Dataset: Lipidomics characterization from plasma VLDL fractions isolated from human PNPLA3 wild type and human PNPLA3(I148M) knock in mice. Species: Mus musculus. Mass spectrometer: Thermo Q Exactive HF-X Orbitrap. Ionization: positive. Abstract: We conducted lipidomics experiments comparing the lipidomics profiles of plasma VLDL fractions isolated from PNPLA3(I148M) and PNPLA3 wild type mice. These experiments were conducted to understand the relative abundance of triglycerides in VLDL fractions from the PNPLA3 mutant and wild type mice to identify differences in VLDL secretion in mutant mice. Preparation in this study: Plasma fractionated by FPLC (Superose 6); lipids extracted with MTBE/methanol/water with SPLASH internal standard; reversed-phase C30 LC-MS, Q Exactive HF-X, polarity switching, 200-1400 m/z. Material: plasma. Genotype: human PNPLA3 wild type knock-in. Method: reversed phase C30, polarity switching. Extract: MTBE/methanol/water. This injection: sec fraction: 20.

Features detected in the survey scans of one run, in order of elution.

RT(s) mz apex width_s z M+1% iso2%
781 257.172 1.6e5 39 - - -
781 257.136 1.5e5 37 - - -
781 265.003 1.5e5 14 - - -
781 364.305 1.2e5 10 - - -
782 209.101 5.1e5 39 - - -
782 263.125 2.7e5 64 - - -
782 819.554 2.3e5 17 - - -
782 834.573 1.6e5 13 - - -
782 227.212 1.2e5 8 - - -
782 307.249 1.2e5 13 - - -
783 820.590 2.8e5 7 - - -
783 213.160 2.7e5 421 - - -
783 254.125 2.0e5 45 - - -
783 457.277 1.7e5 39 - - -
783 245.172 1.7e5 33 - - -
783 329.193 1.7e5 45 - - -
783 229.166 1.6e5 43 - - -
783 226.099 1.3e5 7 - - -
783 277.069 1.2e5 7 - - -
783 392.288 1.2e5 9 - - -
784 366.139 1.2e5 12 - - -
785 231.135 1.3e5 9 - - -
785 231.159 1.7e5 9 - - -
786 746.661 4.7e5 4 - - -
786 443.334 2.9e5 21 - - -
786 213.098 2.3e5 37 - - -
788 396.283 3.8e5 12 - - -
788 362.151 3.5e5 452 - - -
789 716.522 3.6e5 7 - - -
789 454.313 2.3e5 4 - - -
790 844.586 5.8e5 10 - - -
790 911.573 3.7e5 12 1 81 -
791 764.100 4.8e5 6 - - -
791 837.564 4.6e5 11 - - -
791 1149.391 3.9e5 8 - - -
791 755.000 3.4e5 6 - - -
791 939.728 3.3e5 7 - - -
791 301.488 2.7e5 8 - - -
792 891.653 5.9e5 10 - - -
792 753.442 5.7e5 8 - - -
793 702.537 5.4e5 15 - - -
794 778.607 3.9e5 11 - - -
794 807.084 3.5e5 8 - - -
794 792.588 2.2e5 11 - - -
794 301.162 1.9e5 30 - - -
795 746.566 4.0e5 26 - - -
796 307.249 1.3e5 26 - - -
797 747.523 5.1e5 8 - - -
797 726.464 3.8e5 9 - - -
797 743.677 2.3e5 17 - - -
797 703.540 2.1e5 24 - - -
797 315.123 2.1e5 268 - - -
797 246.243 1.8e5 72 - - -
797 667.663 1.7e5 45 - - -
797 275.278 1.2e5 4 - - -
798 748.528 6.2e5 9 1 47 -
798 810.598 4.7e5 19 - - -
798 809.588 4.0e5 10 - - -
798 739.572 3.9e5 21 - - -
798 223.070 2.5e5 9 - - -
798 837.594 2.2e5 7 - - -
798 430.364 1.4e5 26 - - -
798 323.219 1.4e5 8 - - -
798 293.172 1.2e5 4 - - -
799 679.576 6.2e5 24 - - -
799 759.673 3.1e5 12 - - -
799 452.358 1.6e5 67 - - -
799 567.493 1.5e5 9 - - -
800 725.689 3.2e5 8 - - -
800 786.682 2.9e5 12 - - -
800 713.656 2.1e5 14 - - -
800 814.716 1.9e5 16 - - -
800 266.148 1.5e5 27 - - -
800 751.635 1.3e5 23 - - -
800 288.253 2.3e5 172 - - -
800 735.638 2.3e5 12 - - -
800 770.691 2.3e5 16 - - -
800 494.476 1.8e5 21 - - -
800 740.579 1.7e5 8 - - -
800 333.240 1.7e5 15 - - -
800 497.424 1.5e5 9 - - -
800 830.711 1.4e5 12 - - -
802 811.606 2.5e5 13 - - -
802 744.673 1.8e5 68 - - -
802 295.213 1.5e5 9 - - -
802 313.198 1.5e5 72 - - -
802 476.307 1.4e5 12 - - -
802 760.666 3.1e5 22 - - -
802 360.180 2.4e5 208 - - -
802 726.612 1.9e5 21 - - -
802 798.721 1.4e5 5 - - -
802 453.398 1.3e5 59 - - -
803 766.575 3.0e5 10 1 49 -
803 323.183 1.7e5 224 - - -
803 306.031 1.5e5 19 - - -
803 227.100 1.5e5 66 - - -
803 283.188 1.4e5 186 - - -
803 595.523 1.4e5 70 - - -
803 365.193 1.2e5 23 - - -
804 281.172 1.6e5 184 - - -
